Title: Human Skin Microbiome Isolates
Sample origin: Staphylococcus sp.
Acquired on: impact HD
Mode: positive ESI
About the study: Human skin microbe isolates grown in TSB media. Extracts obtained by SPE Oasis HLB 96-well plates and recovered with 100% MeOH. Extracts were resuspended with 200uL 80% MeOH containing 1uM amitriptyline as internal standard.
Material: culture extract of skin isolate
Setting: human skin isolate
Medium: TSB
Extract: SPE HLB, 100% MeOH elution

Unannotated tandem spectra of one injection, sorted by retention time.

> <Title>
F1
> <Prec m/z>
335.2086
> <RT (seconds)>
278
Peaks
84.0437 = 46 / 120.0485 = 51 / 130.9738 = 49
148.9855 = 41 / 166.9995 = 34 / 195.0805 = 38
333.1956 = 52 / 335.2076 = 1000

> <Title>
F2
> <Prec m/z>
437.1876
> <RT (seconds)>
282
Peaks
129.0764 = 43 / 148.9836 = 42 / 183.1269 = 48
211.1246 = 40 / 223.0632 = 39 / 303.1067 = 120
397.1776 = 58 / 435.2642 = 115 / 437.1877 = 1000

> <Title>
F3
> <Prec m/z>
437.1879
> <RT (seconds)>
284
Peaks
120.0502 = 38 / 130.9722 = 71 / 148.9841 = 71
166.9585 = 39 / 181.1073 = 50 / 211.1232 = 57
229.1366 = 42 / 303.1114 = 118 / 434.2881 = 43
435.2612 = 95 / 435.3044 = 38 / 437.1888 = 1000

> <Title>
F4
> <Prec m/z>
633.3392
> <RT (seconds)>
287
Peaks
116.0413 = 31 / 183.1287 = 104 / 185.0475 = 40
211.1240 = 101 / 229.1360 = 44 / 280.1301 = 1000
281.1345 = 188 / 308.1266 = 582 / 309.1301 = 159
326.1957 = 43 / 405.1818 = 45

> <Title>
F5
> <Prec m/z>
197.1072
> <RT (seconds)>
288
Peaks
70.0261 = 264 / 72.0430 = 155 / 83.9798 = 48
91.0197 = 94 / 98.0270 = 499 / 100.0420 = 62
105.0030 = 120 / 111.9950 = 75 / 119.0201 = 50
124.0823 = 518 / 135.0626 = 55 / 141.1120 = 144
148.9852 = 61 / 153.0424 = 140 / 154.0479 = 1000
155.0542 = 110 / 169.1086 = 376 / 197.1072 = 414

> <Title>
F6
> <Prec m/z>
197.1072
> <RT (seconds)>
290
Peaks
70.0265 = 478 / 72.0416 = 159 / 98.0260 = 480
99.0291 = 50 / 100.0394 = 70 / 121.0474 = 56
124.0825 = 365 / 124.9933 = 46 / 127.0581 = 48
137.0407 = 80 / 141.1124 = 113 / 153.0410 = 199
154.0476 = 1000 / 155.0484 = 52 / 169.1095 = 147
170.1114 = 49 / 180.0778 = 49 / 197.1079 = 485

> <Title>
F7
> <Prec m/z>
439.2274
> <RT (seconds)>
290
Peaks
129.0730 = 35 / 148.9844 = 35 / 167.0339 = 85
185.0484 = 195 / 186.0522 = 35 / 195.0362 = 68
211.1209 = 38 / 212.0620 = 144 / 213.0462 = 192
262.1155 = 36 / 280.1299 = 1000 / 281.1325 = 259
303.1126 = 42 / 308.1250 = 50 / 309.1321 = 31
437.1874 = 474

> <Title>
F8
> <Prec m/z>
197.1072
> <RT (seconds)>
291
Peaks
70.0264 = 306 / 72.0425 = 161 / 98.0263 = 734
100.0411 = 119 / 124.0837 = 261 / 136.9902 = 54
141.1103 = 145 / 148.9857 = 93 / 153.0409 = 132
154.0484 = 1000 / 155.0510 = 87 / 169.1080 = 462
180.0775 = 84 / 197.1061 = 341

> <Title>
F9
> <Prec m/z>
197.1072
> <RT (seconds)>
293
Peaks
70.0265 = 445 / 72.0420 = 92 / 91.0210 = 66
98.0262 = 707 / 100.0416 = 135 / 113.0033 = 49
124.0819 = 514 / 126.0500 = 85 / 135.0605 = 67
141.1120 = 150 / 153.0406 = 200 / 154.0477 = 1000
155.0516 = 98 / 169.1083 = 517 / 172.0515 = 55
180.0781 = 76 / 197.1071 = 537

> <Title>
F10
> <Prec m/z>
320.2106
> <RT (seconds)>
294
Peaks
103.0215 = 50 / 120.0504 = 1000 / 121.0541 = 102
166.0619 = 179

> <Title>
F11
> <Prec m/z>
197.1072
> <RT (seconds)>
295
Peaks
70.0264 = 328 / 72.0422 = 136 / 98.0269 = 453
99.0291 = 55 / 111.9965 = 50 / 124.0831 = 388
125.0856 = 45 / 127.0594 = 47 / 137.0406 = 68
141.1111 = 137 / 150.9420 = 55 / 153.0382 = 155
154.0473 = 1000 / 155.0507 = 50 / 169.1089 = 310
197.1084 = 392

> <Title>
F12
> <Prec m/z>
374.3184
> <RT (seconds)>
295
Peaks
109.0672 = 43 / 112.9610 = 48 / 130.9734 = 186
148.9846 = 211 / 166.9992 = 128 / 223.0304 = 78
255.2161 = 1000 / 256.2199 = 228 / 289.0919 = 45
299.1373 = 104 / 317.1482 = 58 / 319.2274 = 34
374.3157 = 52

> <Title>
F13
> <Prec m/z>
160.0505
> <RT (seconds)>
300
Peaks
83.9788 = 79 / 92.9855 = 135 / 115.0226 = 333
117.0271 = 234 / 130.0363 = 1000 / 130.9727 = 53
131.0408 = 82 / 132.0527 = 155 / 143.0454 = 415
158.0309 = 73 / 160.0503 = 418

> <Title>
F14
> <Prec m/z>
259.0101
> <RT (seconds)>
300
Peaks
86.9384 = 55 / 100.9580 = 96 / 107.0157 = 54
112.9596 = 102 / 116.9557 = 115 / 130.9725 = 1000
134.9668 = 57 / 148.9848 = 726 / 166.9549 = 101
166.9999 = 255 / 183.0312 = 60

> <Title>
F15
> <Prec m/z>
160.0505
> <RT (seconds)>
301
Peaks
83.9777 = 55 / 92.9862 = 186 / 101.9933 = 57
115.0231 = 241 / 116.0292 = 59 / 117.0259 = 170
118.0333 = 89 / 130.0356 = 1000 / 130.9714 = 67
131.0414 = 187 / 132.0530 = 230 / 142.0350 = 73
143.0455 = 179 / 148.9832 = 61 / 158.0359 = 64
160.0505 = 452

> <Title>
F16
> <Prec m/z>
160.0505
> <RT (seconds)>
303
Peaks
92.9854 = 145 / 111.9964 = 100 / 112.9596 = 53
115.0214 = 171 / 117.0270 = 133 / 130.0362 = 1000
130.9742 = 51 / 131.0412 = 147 / 132.0515 = 225
143.0457 = 245 / 158.0376 = 58 / 160.0513 = 391

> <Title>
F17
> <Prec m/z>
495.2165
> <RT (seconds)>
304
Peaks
105.0011 = 626 / 106.0038 = 67 / 116.0394 = 38
120.0502 = 39 / 130.9737 = 110 / 154.9901 = 74
195.0633 = 41 / 211.0598 = 179 / 327.2766 = 49
373.1776 = 76 / 374.1902 = 64 / 439.1513 = 165
440.1589 = 109 / 475.2178 = 39 / 478.2118 = 86
479.2153 = 44 / 493.2829 = 50 / 495.2166 = 1000

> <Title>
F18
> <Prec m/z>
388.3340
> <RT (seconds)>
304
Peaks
130.9730 = 55 / 133.0335 = 31 / 134.0398 = 32
255.2161 = 250 / 256.2182 = 106 / 269.2325 = 1000
270.2358 = 204 / 299.1468 = 35 / 388.3387 = 51

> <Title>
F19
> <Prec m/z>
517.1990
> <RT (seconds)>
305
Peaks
110.0446 = 28 / 130.9728 = 30 / 148.9871 = 34
167.0011 = 30 / 245.0952 = 32 / 317.1698 = 27
353.1954 = 33 / 515.2960 = 46 / 515.3684 = 198
517.1977 = 1000

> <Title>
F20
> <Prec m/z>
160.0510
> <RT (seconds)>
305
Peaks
83.9786 = 49 / 92.9858 = 163 / 103.0223 = 60
106.0338 = 69 / 112.9610 = 45 / 115.0244 = 139
117.0266 = 196 / 130.0360 = 1000 / 130.9709 = 43
131.0423 = 124 / 132.0519 = 170 / 143.0457 = 291
158.0336 = 60 / 160.0508 = 298

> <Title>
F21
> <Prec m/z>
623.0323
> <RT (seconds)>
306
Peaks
289.9284 = 69 / 290.9130 = 55 / 291.9246 = 52
331.9425 = 125 / 351.9496 = 82 / 353.9456 = 44
373.9551 = 49 / 393.9619 = 235 / 413.9695 = 154
415.9664 = 144 / 455.9830 = 206 / 457.9769 = 67
475.9891 = 190 / 477.9844 = 386 / 540.0040 = 1000
541.0056 = 88 / 558.0150 = 316 / 623.0322 = 835

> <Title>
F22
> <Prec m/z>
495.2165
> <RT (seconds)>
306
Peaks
105.0013 = 795 / 106.0053 = 82 / 130.9738 = 28
154.9907 = 48 / 195.0652 = 27 / 211.0597 = 241
212.0607 = 46 / 213.0518 = 25 / 374.1843 = 36
419.1614 = 25 / 422.1459 = 47 / 437.1850 = 25
439.1512 = 183 / 440.1589 = 73 / 441.1592 = 40
478.2086 = 50 / 493.3088 = 31 / 495.2148 = 1000

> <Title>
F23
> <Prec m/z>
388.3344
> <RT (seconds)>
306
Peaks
70.0270 = 40 / 130.9701 = 34 / 148.9861 = 38
255.2157 = 477 / 256.2197 = 88 / 269.2317 = 1000
270.2341 = 231 / 271.2386 = 56 / 388.3348 = 37

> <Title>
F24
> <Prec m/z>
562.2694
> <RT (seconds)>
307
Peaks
70.0231 = 68 / 120.0511 = 60 / 130.9724 = 54
148.9845 = 73 / 227.0836 = 170 / 229.1360 = 78
244.1228 = 57 / 263.1231 = 70 / 283.2480 = 1000
284.2527 = 249 / 326.1708 = 56 / 342.1710 = 112
344.1756 = 104 / 361.1840 = 79 / 455.2650 = 60
471.2105 = 55 / 482.3101 = 58 / 559.3492 = 57

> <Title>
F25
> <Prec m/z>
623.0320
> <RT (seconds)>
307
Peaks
269.9231 = 52 / 289.9309 = 86 / 290.9132 = 59
329.9467 = 47 / 331.9426 = 149 / 351.9493 = 98
353.9457 = 53 / 393.9638 = 256 / 413.9704 = 149
415.9666 = 149 / 455.9834 = 205 / 457.9795 = 58
475.9899 = 249 / 477.9848 = 449 / 540.0040 = 1000
541.0070 = 107 / 558.0154 = 323 / 623.0322 = 841

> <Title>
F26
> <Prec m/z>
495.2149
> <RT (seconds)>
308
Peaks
70.0259 = 53 / 105.0012 = 531 / 116.0410 = 45
148.9849 = 36 / 154.9922 = 40 / 171.0371 = 39
211.0594 = 164 / 439.1485 = 112 / 440.1509 = 45
441.1528 = 45 / 478.2092 = 39 / 493.3090 = 1000
495.2144 = 780

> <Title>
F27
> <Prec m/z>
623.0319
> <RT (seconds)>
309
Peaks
289.9296 = 75 / 290.9147 = 47 / 291.9260 = 48
331.9424 = 130 / 333.9375 = 48 / 351.9498 = 103
373.9541 = 50 / 393.9631 = 253 / 413.9700 = 135
415.9668 = 138 / 455.9824 = 183 / 457.9774 = 66
475.9891 = 214 / 477.9847 = 386 / 540.0038 = 1000
541.0070 = 90 / 558.0148 = 322 / 623.0316 = 843

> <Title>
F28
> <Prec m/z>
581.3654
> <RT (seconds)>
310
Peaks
215.1174 = 49 / 283.2494 = 98 / 474.1516 = 42
504.2818 = 52 / 558.0177 = 101 / 579.3427 = 43
581.3646 = 1000

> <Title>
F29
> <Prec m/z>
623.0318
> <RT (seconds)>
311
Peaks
125.9619 = 45 / 287.9333 = 59 / 289.9289 = 88
331.9431 = 146 / 351.9498 = 74 / 353.9478 = 51
393.9625 = 260 / 395.9586 = 46 / 413.9692 = 146
415.9658 = 136 / 455.9813 = 213 / 457.9791 = 61
475.9887 = 229 / 477.9851 = 420 / 540.0041 = 1000
541.0048 = 82 / 558.0145 = 348 / 623.0321 = 874

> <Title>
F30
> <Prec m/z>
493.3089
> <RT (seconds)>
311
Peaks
70.0250 = 31 / 136.0478 = 35 / 148.9875 = 76
209.0194 = 30 / 227.0853 = 33 / 229.1363 = 143
491.2533 = 32 / 493.3093 = 1000

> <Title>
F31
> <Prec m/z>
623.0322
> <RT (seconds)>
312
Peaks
287.9333 = 50 / 289.9293 = 80 / 290.9131 = 55
331.9422 = 124 / 351.9509 = 102 / 353.9455 = 48
373.9569 = 53 / 393.9631 = 247 / 413.9697 = 147
415.9659 = 143 / 455.9825 = 201 / 457.9795 = 65
475.9892 = 242 / 477.9850 = 371 / 540.0038 = 1000
541.0051 = 89 / 558.0150 = 317 / 623.0317 = 848

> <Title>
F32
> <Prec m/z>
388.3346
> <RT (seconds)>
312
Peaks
70.0251 = 34 / 88.0406 = 46 / 114.0600 = 125
132.0733 = 794 / 133.0761 = 49 / 150.0859 = 63
283.2478 = 1000 / 284.2518 = 248 / 285.2578 = 50
388.3316 = 157

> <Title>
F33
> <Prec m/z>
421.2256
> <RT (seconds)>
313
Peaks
98.9427 = 169 / 112.9588 = 107 / 116.9571 = 106
130.9728 = 1000 / 146.9541 = 463 / 148.9865 = 858
166.9983 = 534 / 185.0456 = 107 / 203.0222 = 109
205.0179 = 119 / 221.0433 = 142 / 248.8956 = 112
289.9311 = 122 / 321.1309 = 696 / 393.9607 = 140
413.9667 = 168 / 419.1735 = 544 / 421.2253 = 791

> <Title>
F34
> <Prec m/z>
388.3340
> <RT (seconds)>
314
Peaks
70.0266 = 55 / 114.0589 = 49 / 130.9734 = 32
132.0733 = 810 / 133.0745 = 63 / 150.0853 = 49
255.2164 = 32 / 283.2505 = 1000 / 284.2545 = 238
388.3329 = 143

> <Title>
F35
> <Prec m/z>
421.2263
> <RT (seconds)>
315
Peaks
84.0434 = 108 / 98.9426 = 111 / 112.9588 = 88
130.9727 = 1000 / 146.9544 = 315 / 148.9846 = 483
166.9983 = 329 / 203.0238 = 111 / 211.1237 = 104
221.0347 = 329 / 228.9542 = 93 / 269.9214 = 94
292.9120 = 87 / 321.1313 = 580 / 322.1334 = 122
393.9639 = 116 / 419.1719 = 104 / 421.2272 = 618

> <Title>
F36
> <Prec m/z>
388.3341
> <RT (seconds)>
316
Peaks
88.0413 = 53 / 114.0603 = 60 / 130.9721 = 36
132.0727 = 630 / 133.0769 = 75 / 148.9869 = 35
150.0865 = 58 / 225.0235 = 33 / 283.2484 = 1000
284.2523 = 190 / 388.3341 = 213

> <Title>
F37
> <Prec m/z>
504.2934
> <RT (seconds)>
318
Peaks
102.0571 = 55 / 130.9724 = 77 / 142.0566 = 56
150.9806 = 57 / 229.1379 = 76 / 283.2487 = 1000
284.2541 = 308 / 504.2868 = 118

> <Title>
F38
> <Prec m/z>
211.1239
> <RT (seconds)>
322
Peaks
69.0303 = 95 / 70.0260 = 461 / 82.0270 = 64
86.0618 = 164 / 98.0268 = 1000 / 114.0587 = 293
126.0482 = 84 / 137.0422 = 99 / 138.0989 = 495
139.1045 = 74 / 150.0401 = 67 / 153.0406 = 166
154.0480 = 555 / 155.1257 = 95 / 166.0966 = 96
169.0509 = 69 / 183.1242 = 259 / 211.1242 = 636

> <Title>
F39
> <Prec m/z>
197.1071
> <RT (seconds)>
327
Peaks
70.0263 = 294 / 72.0427 = 288 / 98.0262 = 695
100.0427 = 117 / 111.9930 = 52 / 124.0826 = 744
126.0452 = 58 / 141.1147 = 159 / 153.0410 = 177
154.0479 = 1000 / 155.0479 = 131 / 169.1113 = 323
180.0761 = 82 / 197.1065 = 235

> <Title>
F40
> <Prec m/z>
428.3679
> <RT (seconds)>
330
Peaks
309.2665 = 1000 / 310.2701 = 258 / 311.2736 = 56
428.3656 = 100

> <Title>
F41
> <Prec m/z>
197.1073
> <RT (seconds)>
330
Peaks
70.0265 = 273 / 72.0415 = 78 / 98.0264 = 613
99.0293 = 47 / 100.0427 = 103 / 111.9953 = 75
124.0816 = 478 / 126.0491 = 46 / 136.0708 = 52
141.1116 = 133 / 153.0414 = 220 / 154.0477 = 1000
155.0483 = 148 / 156.0491 = 46 / 169.1095 = 293
197.1054 = 260

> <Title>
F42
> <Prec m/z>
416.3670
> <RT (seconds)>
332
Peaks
283.2493 = 818 / 284.2530 = 189 / 297.2655 = 1000
298.2690 = 261 / 299.2712 = 37 / 416.3653 = 115

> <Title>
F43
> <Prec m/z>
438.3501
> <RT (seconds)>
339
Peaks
114.0595 = 32 / 132.0729 = 807 / 133.0761 = 79
283.2505 = 29 / 309.2644 = 33 / 323.2880 = 28
395.1568 = 40 / 438.3482 = 1000

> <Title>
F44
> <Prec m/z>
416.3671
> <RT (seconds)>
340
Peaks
70.0272 = 44 / 88.0410 = 64 / 114.0601 = 93
132.0733 = 847 / 133.0763 = 98 / 150.0862 = 94
283.2510 = 66 / 297.2650 = 36 / 311.2819 = 1000
312.2860 = 275 / 313.2887 = 32 / 416.3665 = 203

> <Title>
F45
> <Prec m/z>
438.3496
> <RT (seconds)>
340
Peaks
70.0261 = 27 / 84.0455 = 26 / 114.0614 = 27
132.0734 = 795 / 133.0771 = 59 / 211.1248 = 24
309.2725 = 36 / 326.1963 = 28 / 395.1537 = 46
438.3501 = 1000

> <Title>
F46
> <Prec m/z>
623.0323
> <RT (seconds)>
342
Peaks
269.9203 = 51 / 287.9359 = 40 / 289.9307 = 66
331.9429 = 135 / 351.9513 = 97 / 353.9439 = 39
393.9626 = 201 / 413.9699 = 137 / 415.9651 = 147
455.9835 = 224 / 457.9775 = 54 / 475.9889 = 228
477.9845 = 379 / 540.0039 = 1000 / 541.0054 = 101
558.0154 = 328 / 623.0316 = 883

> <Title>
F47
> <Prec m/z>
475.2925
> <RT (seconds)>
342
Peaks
251.0301 = 1000 / 252.0335 = 134 / 307.0972 = 888
308.1003 = 164 / 363.1627 = 664 / 364.1648 = 147
419.2239 = 31

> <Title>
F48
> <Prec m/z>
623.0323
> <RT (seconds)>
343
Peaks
269.9234 = 48 / 289.9299 = 74 / 290.9141 = 39
331.9435 = 98 / 351.9496 = 94 / 353.9462 = 53
373.9573 = 51 / 393.9622 = 215 / 413.9707 = 138
415.9659 = 141 / 455.9816 = 197 / 457.9785 = 50
475.9893 = 192 / 477.9852 = 396 / 540.0032 = 1000
541.0063 = 99 / 558.0142 = 338 / 623.0307 = 852

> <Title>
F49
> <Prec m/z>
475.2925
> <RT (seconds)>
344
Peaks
147.0905 = 51 / 229.1385 = 47 / 251.0301 = 1000
252.0320 = 123 / 307.0969 = 826 / 308.0994 = 205
311.2823 = 61 / 363.1643 = 526 / 364.1670 = 142
419.2302 = 35

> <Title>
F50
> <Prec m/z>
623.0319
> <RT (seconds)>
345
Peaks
287.9344 = 43 / 289.9303 = 67 / 291.9245 = 42
331.9431 = 108 / 351.9491 = 79 / 353.9447 = 48
373.9566 = 42 / 393.9620 = 236 / 413.9712 = 140
415.9645 = 132 / 455.9825 = 176 / 457.9788 = 59
475.9890 = 216 / 477.9852 = 369 / 540.0033 = 1000
541.0043 = 95 / 558.0142 = 276 / 623.0305 = 844

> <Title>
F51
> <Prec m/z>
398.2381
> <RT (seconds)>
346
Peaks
237.0935 = 94 / 283.2501 = 204 / 297.2654 = 116
398.2387 = 1000

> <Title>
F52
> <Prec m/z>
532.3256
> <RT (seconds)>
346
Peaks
102.0573 = 80 / 127.0581 = 76 / 155.0561 = 127
229.1364 = 349 / 230.1368 = 88 / 311.2818 = 1000
312.2846 = 207 / 409.3391 = 84 / 410.3414 = 51
437.1735 = 49 / 438.1946 = 51 / 529.3433 = 49
530.3338 = 55 / 532.3239 = 149

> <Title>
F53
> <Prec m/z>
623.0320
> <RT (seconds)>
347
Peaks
287.9338 = 37 / 289.9287 = 59 / 331.9423 = 113
333.9373 = 39 / 351.9510 = 84 / 393.9641 = 207
395.9605 = 47 / 413.9702 = 132 / 415.9663 = 149
455.9832 = 204 / 457.9754 = 53 / 475.9904 = 231
477.9847 = 365 / 478.9815 = 45 / 540.0035 = 1000
541.0053 = 82 / 558.0158 = 328 / 623.0316 = 872

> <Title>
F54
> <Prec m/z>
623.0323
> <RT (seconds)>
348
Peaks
125.9614 = 47 / 269.9228 = 58 / 287.9352 = 47
289.9296 = 70 / 331.9430 = 117 / 351.9507 = 108
353.9456 = 50 / 393.9626 = 247 / 413.9692 = 161
415.9662 = 155 / 455.9820 = 217 / 457.9786 = 56
475.9885 = 212 / 477.9842 = 356 / 540.0038 = 1000
541.0067 = 95 / 558.0156 = 336 / 623.0311 = 777

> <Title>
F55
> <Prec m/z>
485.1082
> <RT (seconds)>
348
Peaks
89.0257 = 126 / 485.1097 = 1000

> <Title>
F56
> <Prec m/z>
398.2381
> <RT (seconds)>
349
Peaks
84.0458 = 171 / 283.2501 = 411 / 311.2812 = 1000
312.2915 = 144 / 398.2365 = 862

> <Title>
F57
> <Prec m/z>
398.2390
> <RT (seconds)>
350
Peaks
169.0753 = 63 / 283.2476 = 53 / 297.2680 = 52
311.2821 = 1000 / 312.2831 = 81 / 398.2397 = 272

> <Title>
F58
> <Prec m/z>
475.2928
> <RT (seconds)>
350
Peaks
147.0912 = 45 / 229.1356 = 97 / 251.0303 = 1000
252.0332 = 169 / 253.0410 = 41 / 307.0974 = 938
308.0994 = 312 / 363.1620 = 814 / 364.1649 = 181

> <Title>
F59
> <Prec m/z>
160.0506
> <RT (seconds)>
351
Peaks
92.9840 = 46 / 115.0245 = 116 / 117.0252 = 118
118.0342 = 74 / 130.0365 = 1000 / 131.0428 = 58
132.0508 = 208 / 142.0375 = 70 / 143.0456 = 110
160.0516 = 191

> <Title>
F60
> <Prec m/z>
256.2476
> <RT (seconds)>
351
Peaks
88.0410 = 87 / 95.0533 = 40 / 102.0580 = 102
116.0782 = 58 / 130.0917 = 35 / 172.1436 = 37
195.0924 = 45 / 256.2464 = 1000
